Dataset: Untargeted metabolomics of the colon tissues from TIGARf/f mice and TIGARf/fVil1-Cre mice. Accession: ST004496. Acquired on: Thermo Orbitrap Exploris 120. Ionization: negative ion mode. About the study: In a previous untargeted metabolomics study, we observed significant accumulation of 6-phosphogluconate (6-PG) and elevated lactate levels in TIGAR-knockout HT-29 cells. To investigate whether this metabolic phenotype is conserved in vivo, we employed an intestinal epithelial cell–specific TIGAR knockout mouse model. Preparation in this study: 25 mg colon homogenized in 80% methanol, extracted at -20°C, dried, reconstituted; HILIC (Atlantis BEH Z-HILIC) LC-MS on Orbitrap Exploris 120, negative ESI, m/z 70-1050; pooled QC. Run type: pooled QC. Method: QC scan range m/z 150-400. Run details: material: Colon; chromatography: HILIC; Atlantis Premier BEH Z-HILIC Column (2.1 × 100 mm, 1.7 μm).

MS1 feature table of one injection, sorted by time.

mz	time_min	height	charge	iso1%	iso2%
356.978	3.60	8.4e3	-	-	-
168.981	3.60	8.2e3	-	-	-
358.946	3.61	1.0e4	-	-	-
159.042	3.61	1.5e4	-	-	-
240.969	3.61	4.0e3	-	-	-
208.985	3.61	3.6e3	-	-	-
342.999	3.61	3.2e3	-	-	-
285.950	3.61	7.6e3	-	-	-
231.978	3.61	3.3e3	-	-	-
254.907	3.62	5.3e3	-	-	-
307.028	3.63	7.7e3	-	-	-
336.910	3.63	5.8e3	-	-	-
270.216	3.63	4.5e3	-	-	-
180.989	3.63	3.7e3	-	-	-
300.009	3.63	3.5e3	-	-	-
262.976	3.63	3.4e3	-	-	-
228.205	3.63	3.2e3	-	-	-
226.801	3.63	6.8e3	-	-	-
373.010	3.63	5.9e3	-	-	-
229.064	3.63	5.6e3	-	-	-
313.022	3.63	5.3e3	-	-	-
192.973	3.63	5.1e3	-	-	-
384.945	3.63	3.9e3	-	-	-
157.971	3.63	3.9e3	-	-	-
289.049	3.63	3.8e3	-	-	-
197.045	3.63	3.6e3	-	-	-
228.969	3.63	1.4e4	-	-	-
231.944	3.63	1.1e4	-	-	-
331.959	3.63	5.0e3	-	-	-
359.953	3.63	3.5e3	-	-	-
276.943	3.64	2.1e4	-	-	-
345.015	3.64	1.3e4	-	-	-
291.007	3.64	1.3e4	-	-	-
163.896	3.64	3.9e3	-	-	-
365.267	3.64	3.9e3	-	-	-
220.914	3.64	3.5e3	-	-	-
168.041	3.64	3.3e3	-	-	-
170.035	3.64	3.4e3	-	-	-
388.939	3.64	3.3e3	-	-	-
398.981	3.65	5.5e3	-	-	-
